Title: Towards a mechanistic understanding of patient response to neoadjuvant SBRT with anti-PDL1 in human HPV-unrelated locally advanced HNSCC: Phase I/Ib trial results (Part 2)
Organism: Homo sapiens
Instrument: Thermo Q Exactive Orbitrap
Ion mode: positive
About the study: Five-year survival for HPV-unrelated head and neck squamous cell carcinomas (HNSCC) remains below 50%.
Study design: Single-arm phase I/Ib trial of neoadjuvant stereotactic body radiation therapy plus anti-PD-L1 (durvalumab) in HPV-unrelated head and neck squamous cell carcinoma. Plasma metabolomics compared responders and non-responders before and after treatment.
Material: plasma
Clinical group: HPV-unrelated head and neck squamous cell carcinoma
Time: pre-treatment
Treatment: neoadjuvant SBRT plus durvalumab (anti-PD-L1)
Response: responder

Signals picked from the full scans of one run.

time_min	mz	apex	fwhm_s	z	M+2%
0.56	190.979	1.1e6	2	-	-
0.56	192.976	5.9e5	2	-	-
0.56	194.975	4.1e5	1	-	-
0.56	149.953	5.0e5	2	-	-
0.57	156.984	7.6e5	3	-	-
0.57	286.941	7.2e5	3	-	-
0.57	159.017	3.9e5	2	-	-
0.57	112.006	1.1e6	1	-	-
0.57	84.011	5.1e5	1	-	-
0.58	141.006	2.0e6	3	1	41
0.58	74.530	1.5e6	2	-	-
0.58	182.033	1.0e6	3	-	-
0.58	270.964	9.0e5	3	-	-
0.58	254.986	4.4e5	2	1	50
0.58	247.948	4.1e5	3	-	-
0.58	359.895	3.6e5	3	-	-
0.59	94.045	7.0e7	3	1	-
0.59	95.044	9.9e6	3	-	-
0.59	122.547	8.4e6	3	-	-
0.59	94.547	3.3e6	3	-	-
0.59	95.545	9.2e5	3	-	-
0.59	114.558	8.2e5	1	-	-
0.59	147.516	7.0e5	3	-	-
0.59	82.537	6.0e7	3	1	-
0.59	128.019	1.7e7	3	1	14
0.59	73.532	1.3e7	3	1	-
0.59	110.009	1.2e7	3	1	13
0.59	83.536	9.0e6	3	-	-
0.59	100.024	7.7e6	3	1	15
0.59	164.067	7.3e6	3	1	15
0.59	83.037	7.2e6	3	-	-
0.59	82.014	5.9e6	3	1	13
0.59	265.015	4.9e6	3	1	31
0.59	141.051	4.4e6	3	1	14
0.59	83.039	3.2e6	3	-	-
0.59	192.062	3.1e6	3	1	15
0.59	241.999	2.5e6	3	1	31
0.59	129.020	2.1e6	3	1	-
0.59	223.989	1.7e6	3	1	30
0.59	74.032	1.4e6	3	-	-
0.59	71.029	1.1e6	3	-	-
0.59	118.035	9.8e5	3	1	-
0.59	146.030	9.3e5	3	-	-
0.59	165.067	8.7e5	3	-	-
0.59	74.033	8.5e5	2	-	-
0.59	84.037	6.2e5	3	-	-
0.59	353.947	5.8e5	3	1	-
0.59	184.030	4.7e5	3	-	-
0.59	165.051	4.2e5	3	-	-
0.59	105.003	4.2e5	3	-	-
0.59	156.014	3.9e5	3	-	-
0.60	151.035	7.7e7	3	1	15
0.60	123.040	5.7e7	3	1	13
0.60	239.966	1.4e7	3	1	13
0.60	152.036	9.1e6	3	1	7
0.60	280.993	8.6e6	3	1	15
0.60	84.960	8.2e6	3	-	-
0.60	94.545	7.1e6	3	-	-
0.60	124.041	6.6e6	3	1	5
0.60	257.977	5.1e6	3	1	12
0.60	129.979	2.0e6	3	-	-
0.60	216.950	1.9e6	3	1	-
0.60	369.924	1.9e6	3	1	12
0.60	169.046	1.6e6	3	-	-
0.60	198.940	1.0e6	3	-	-
0.60	91.542	1.0e6	3	-	-
0.60	234.961	9.6e5	2	-	-
0.60	147.990	5.7e5	3	-	-
0.60	458.855	5.6e5	3	-	-
0.60	186.044	5.6e5	3	-	-
0.60	142.052	5.0e5	3	-	-
0.60	170.066	4.9e5	3	-	-
0.60	499.882	4.6e5	2	-	-
0.60	272.961	4.5e5	3	-	-
0.60	113.035	4.0e5	3	-	-
0.60	138.511	3.9e5	3	-	-
0.61	102.034	1.4e8	3	1	2
0.61	90.526	1.3e8	4	1	2
0.61	167.013	1.0e8	3	1	1
0.61	125.986	9.3e7	3	1	1
0.61	81.520	7.8e7	3	1	2
0.61	143.997	2.8e7	3	1	1
0.61	97.991	2.5e7	3	1	1
0.61	139.018	2.4e7	3	1	1
0.61	70.013	2.3e7	3	-	-
0.61	255.944	1.8e7	2	1	2
0.61	111.039	1.3e7	3	-	-
0.61	91.027	8.8e6	4	-	-
0.61	296.970	7.2e6	2	1	1
0.61	208.039	5.6e6	3	1	-
0.61	147.113	4.9e6	3	1	-
0.61	82.022	4.8e6	2	-	-
0.61	102.970	4.8e6	3	-	-
0.61	116.002	4.5e6	2	-	-
0.61	232.928	3.8e6	2	-	-
0.61	214.917	3.4e6	2	-	-
0.61	120.981	2.3e6	3	-	-
0.61	273.954	2.3e6	2	1	-
0.61	130.086	2.2e6	3	-	-
0.61	185.023	2.1e6	3	-	-
0.61	133.097	2.0e6	3	-	-
0.61	385.901	2.0e6	2	1	-
0.61	171.005	2.0e6	3	-	-
0.61	102.532	2.0e6	3	-	-
0.61	111.541	1.3e6	3	-	-
0.61	116.071	1.0e6	3	-	-
0.61	250.938	1.0e6	2	-	-
0.61	70.514	9.5e5	2	-	-
0.61	180.044	8.7e5	3	-	-
0.61	162.007	8.7e5	3	-	-
0.61	103.032	8.6e5	4	-	-
0.61	259.937	7.4e5	2	-	-
0.61	245.915	6.8e5	3	-	-
0.61	97.534	6.8e5	3	-	-
0.61	344.875	6.4e5	2	-	-
0.61	79.519	6.3e5	3	-	-
0.61	168.010	6.3e5	3	-	-
0.61	140.068	5.8e5	2	-	-
0.61	109.042	5.1e5	3	-	-
0.61	213.018	4.9e5	3	-	-
0.61	396.885	4.8e5	1	-	-
0.61	104.523	4.4e5	3	-	-
0.61	426.928	4.3e5	2	-	-
0.61	101.528	3.7e5	3	-	-
0.61	181.028	3.7e5	3	-	-
0.61	333.447	3.7e5	2	-	-
0.61	106.029	3.6e5	3	-	-
0.61	79.018	1.6e7	4	-	-
0.61	99.531	1.5e7	4	-	-
0.61	102.535	1.2e7	3	-	-
0.61	282.905	3.1e6	2	-	-
0.61	156.077	2.3e6	3	-	-
0.61	88.023	1.9e6	4	-	-
0.61	185.115	1.5e6	4	-	-
0.61	323.931	1.5e6	2	-	-
0.61	91.024	1.2e6	3	-	-
0.61	334.914	1.1e6	2	-	-
0.61	82.019	9.5e5	2	-	-
0.61	91.524	9.2e5	4	-	-
0.61	480.849	8.6e5	2	-	-
0.61	266.927	8.3e5	2	-	-
0.61	307.954	8.2e5	1	1	-
0.61	412.862	7.9e5	1	-	-
0.61	402.902	7.9e5	1	-	-
0.61	548.837	7.2e5	1	-	-
0.61	143.011	7.1e5	3	-	-
0.61	341.436	6.1e5	1	-	-
0.61	464.872	6.0e5	1	-	-
0.61	616.824	5.4e5	1	-	-
0.61	453.889	5.0e5	1	-	-
0.61	474.833	4.9e5	2	-	-
0.61	72.009	4.6e5	2	-	-
0.61	362.886	4.5e5	2	-	-
0.61	542.820	4.0e5	1	-	-
0.61	81.014	3.9e5	3	-	-
0.61	157.028	3.8e5	3	-	-
0.62	220.934	1.0e7	2	1	-
0.62	152.947	3.6e6	2	-	-
0.62	193.974	3.3e6	2	-	-
0.62	350.892	3.1e6	2	-	-
0.62	418.879	2.3e6	2	-	-
0.62	486.866	1.5e6	1	-	-
0.62	204.957	1.1e6	2	-	-
0.62	554.854	9.7e5	2	-	-
0.62	622.841	8.0e5	2	-	-
0.62	170.958	6.7e5	2	-	-
0.62	690.828	6.3e5	1	-	-
0.62	470.889	5.3e5	1	-	-
0.62	261.961	4.2e5	2	-	-
0.62	236.908	4.1e5	2	-	-
0.62	366.866	4.1e5	1	-	-
0.62	502.840	3.8e5	1	-	-
0.62	288.921	1.1e7	2	1	2
0.62	356.909	3.5e6	2	1	-
0.62	424.896	3.4e6	2	1	-
0.62	304.895	2.4e6	2	-	-
0.62	272.944	1.6e6	2	1	14
0.62	340.932	8.1e5	2	-	-
0.62	408.919	7.4e5	2	1	-
0.62	758.815	4.2e5	1	-	-
0.63	492.883	2.3e6	2	-	-
0.63	560.871	1.7e6	2	1	-
0.63	628.858	1.4e6	2	-	-
0.63	440.870	1.2e6	2	-	-
0.63	696.845	1.2e6	2	1	-
0.63	372.883	1.2e6	2	-	-
0.63	161.128	1.1e6	3	-	-
0.63	764.833	9.1e5	1	-	-
0.63	508.857	8.9e5	2	-	-
0.63	576.845	7.5e5	2	-	-
0.63	644.832	6.3e5	2	-	-
0.63	712.820	6.1e5	1	-	-
0.63	832.820	5.9e5	1	-	-
0.63	780.807	4.7e5	1	-	-
0.63	848.794	3.9e5	1	-	-
0.63	320.869	3.7e5	2	-	-
0.63	476.906	3.6e5	2	-	-
0.63	544.893	3.5e5	2	-	-
0.63	770.850	2.0e6	2	-	-
0.63	838.837	1.5e6	2	1	-
0.63	191.076	1.2e6	2	-	-
0.63	177.061	9.0e5	2	-	-
0.63	169.095	5.0e5	3	-	-
0.63	135.003	4.5e5	3	-	-
0.63	327.051	4.2e5	2	-	-
0.63	744.842	3.7e5	1	-	-
0.64	226.951	7.0e7	2	1	1
0.64	90.977	4.0e7	2	1	-
0.64	242.925	3.2e7	2	1	7
0.64	158.964	1.9e7	2	1	1
0.64	362.926	1.3e7	2	1	2
0.64	430.913	1.2e7	2	1	2
0.64	378.900	8.4e6	2	1	6
0.64	446.887	7.3e6	2	1	7
0.64	498.900	7.1e6	2	1	-
0.64	258.899	6.3e6	2	1	15
0.64	294.938	5.9e6	2	1	-
0.64	566.888	4.9e6	2	1	-
0.64	514.874	4.6e6	2	1	8
0.64	310.912	4.4e6	2	1	7
0.64	174.938	4.4e6	2	-	-
0.64	634.875	3.8e6	2	1	-
0.64	582.862	3.3e6	2	1	-
0.64	702.863	3.2e6	2	-	-
0.64	650.849	2.9e6	2	-	-
0.64	718.836	2.5e6	2	1	9
0.64	394.874	2.3e6	1	-	-
0.64	462.861	2.1e6	2	-	-
0.64	786.824	1.9e6	2	-	-
0.64	326.886	1.4e6	2	-	-
0.64	530.848	1.4e6	1	-	-
0.64	854.811	1.3e6	2	1	-
0.64	598.835	1.2e6	1	-	-
0.64	666.823	1.2e6	1	-	-
0.64	734.811	1.0e6	2	-	-
0.64	189.160	8.9e5	2	-	-
0.64	906.825	8.5e5	1	-	-
0.64	922.799	7.6e5	1	-	-
0.64	802.798	7.3e5	2	1	-
0.64	870.786	5.3e5	1	-	-
0.64	200.040	5.1e5	2	-	-
0.64	132.003	4.4e5	2	-	-
0.64	642.862	3.9e5	1	-	-
0.64	178.059	3.8e5	3	-	-
0.64	106.950	4.7e6	2	-	-
0.64	122.924	4.5e6	2	-	-
0.64	420.884	2.2e6	1	-	-
0.64	488.871	1.5e6	1	-	-
0.64	504.845	1.2e6	1	-	-
0.64	190.912	1.1e6	2	-	-
0.64	624.846	1.1e6	1	-	-
0.64	692.832	8.7e5	1	-	-
0.64	232.917	7.7e5	1	-	-
0.64	300.904	7.1e5	1	-	-
0.64	760.820	6.8e5	1	-	-
0.64	274.873	6.8e5	1	-	-
0.64	124.923	6.7e5	2	-	-
0.64	776.794	5.1e5	1	-	-
0.64	254.899	4.9e5	1	-	-
0.64	828.807	4.6e5	1	-	-
0.64	248.891	4.1e5	1	-	-
0.64	186.912	4.1e5	2	-	-
0.65	216.922	1.4e7	1	-	-
0.65	352.897	2.8e6	1	-	-
0.65	248.870	2.6e6	1	-	-
0.65	368.871	2.0e6	1	-	-
0.65	436.858	1.8e6	1	-	-
0.65	284.910	1.2e6	1	-	-
0.65	120.003	6.7e5	1	-	-
0.65	104.107	5.5e7	2	1	-
0.65	96.922	9.5e6	2	-	-
0.65	191.040	5.4e6	2	1	-
0.65	112.896	4.4e6	2	-	-
0.65	206.894	3.3e6	1	-	-
0.65	98.919	2.8e6	2	-	-
0.65	222.868	2.3e6	1	-	-
0.65	208.891	2.1e6	1	-	-
0.65	207.014	1.5e6	2	-	-
0.65	224.865	1.4e6	1	-	-
0.65	114.893	1.4e6	2	-	-
0.65	134.019	1.2e6	1	-	-
0.65	203.150	1.1e6	1	-	-
0.65	280.092	1.0e6	1	-	-
0.65	150.014	6.8e5	1	-	-
0.65	296.066	6.7e5	1	-	-
0.65	177.025	5.3e5	2	-	-
0.65	173.092	4.8e5	1	-	-
0.66	162.112	7.6e7	2	1	-
0.66	80.948	1.7e7	2	-	-
0.66	147.076	1.1e7	2	1	-
0.66	90.055	1.0e7	1	1	-
0.66	82.945	6.2e6	2	-	-
0.66	164.930	4.7e6	2	-	-
0.66	169.058	3.7e6	2	1	-
0.66	256.820	3.4e6	1	-	-
0.66	138.906	3.1e6	1	-	-
0.66	120.065	3.0e6	2	-	-
0.66	254.823	2.4e6	1	-	-
0.66	180.904	2.3e6	2	-	-
0.66	272.794	1.9e6	1	-	-
0.66	196.865	1.8e6	1	-	-
0.66	140.903	1.8e6	1	-	-
0.66	198.862	1.7e6	1	-	-
0.66	169.986	1.6e6	2	-	-
0.66	258.817	1.5e6	1	-	-
0.66	270.797	1.4e6	1	-	-
0.66	164.029	1.2e6	2	-	-
0.66	185.032	1.2e6	1	-	-
0.66	176.103	1.1e6	3	-	-
0.66	274.791	1.0e6	1	-	-
0.66	148.004	1.0e6	2	-	-
0.66	222.888	9.0e5	2	-	-
0.66	198.085	8.7e5	2	-	-
0.66	212.839	7.0e5	1	-	-
0.66	280.847	6.1e5	1	-	-
0.66	248.999	5.5e5	1	-	-
0.66	238.862	5.4e5	2	-	-
0.66	151.048	5.3e5	2	-	-
0.66	154.880	5.3e5	1	-	-
0.66	106.050	5.1e5	2	-	-
0.66	214.006	4.8e5	1	-	-
0.66	185.960	4.6e5	1	-	-
0.66	196.878	4.3e5	2	-	-
0.66	133.061	3.6e5	2	-	-
0.66	220.067	3.6e5	1	-	-
0.66	241.030	3.6e5	4	-	-
0.66	114.066	1.3e7	2	1	-
0.66	76.076	1.1e7	1	-	-
0.66	203.052	7.9e6	1	1	-
0.66	193.154	4.7e6	1	-	-
0.66	142.948	3.5e6	2	-	-
0.66	148.060	3.3e6	3	1	-
0.66	219.026	1.7e6	2	-	-
0.66	205.068	1.6e6	1	-	-
0.66	126.022	1.4e6	4	-	-
0.66	192.024	8.7e5	2	-	-
0.66	136.048	8.4e5	1	-	-
0.66	102.055	5.3e5	1	-	-
0.66	158.922	5.1e5	2	-	-
0.67	129.066	7.9e6	2	1	-
0.67	80.049	3.3e6	3	1	-
0.67	74.096	1.8e6	1	-	-
0.67	235.165	8.3e5	1	-	-
0.67	417.002	7.8e5	1	-	-
0.67	432.976	5.4e5	1	-	-
0.67	479.001	4.4e5	4	-	-
0.67	79.042	4.1e5	2	-	-
0.68	359.043	2.9e6	4	1	-
0.68	146.117	2.3e6	2	1	-
0.68	375.017	1.5e6	3	1	-
0.68	673.115	5.6e5	2	1	-
0.68	122.027	4.4e5	2	-	-
0.68	261.046	4.0e5	1	-	-
0.68	116.070	4.9e7	2	1	1
0.68	70.065	2.5e6	1	-	-
0.68	651.134	1.4e6	2	1	6
0.68	104.070	8.0e5	3	-	-
0.68	102.066	5.0e5	2	-	-
0.68	121.072	4.5e5	1	-	-
0.68	689.089	3.9e5	2	-	-
0.69	293.097	5.7e8	2	1	2
0.69	315.079	2.4e8	2	1	1
0.69	118.086	9.9e7	3	1	11
0.69	132.102	7.5e7	2	1	-
0.69	204.123	5.5e7	2	1	-
0.69	331.053	3.5e7	2	1	6
0.69	86.096	2.5e7	2	1	-
0.69	72.081	2.0e7	2	1	-
0.69	182.081	1.9e7	2	1	-
0.69	337.061	1.5e7	4	1	2
0.69	169.035	1.5e7	2	1	-
0.69	160.060	1.0e7	2	1	-
0.69	130.050	9.4e6	2	1	-
0.69	217.082	7.6e6	2	1	-
0.69	629.152	6.9e6	2	1	7
0.69	136.076	6.3e6	2	1	-
0.69	229.154	6.2e6	1	1	-
0.69	249.108	5.6e6	2	1	-
0.69	130.086	4.9e6	2	1	-
0.69	165.055	4.5e6	2	-	-
0.69	353.035	4.5e6	4	1	6
0.69	144.102	3.8e6	2	1	-
0.69	215.016	3.4e6	2	1	-
0.69	150.058	3.0e6	2	1	-
0.69	144.982	3.0e6	1	-	-
0.69	426.211	2.9e6	1	1	-
0.69	152.071	2.8e6	2	1	-
0.69	102.128	2.7e6	1	-	-
0.69	218.138	2.3e6	1	-	-
0.69	645.126	2.1e6	2	1	11
0.69	607.170	2.1e6	2	1	-
0.69	123.044	1.8e6	2	-	-
0.69	160.133	1.7e6	1	-	-
0.69	239.063	1.7e6	2	1	-
0.69	102.055	1.7e6	2	-	-
0.69	350.084	1.4e6	1	-	-
0.69	585.188	1.4e6	1	1	-
0.69	146.980	1.3e6	1	-	-
0.69	153.066	1.3e6	1	-	-
0.69	203.139	1.3e6	2	-	-
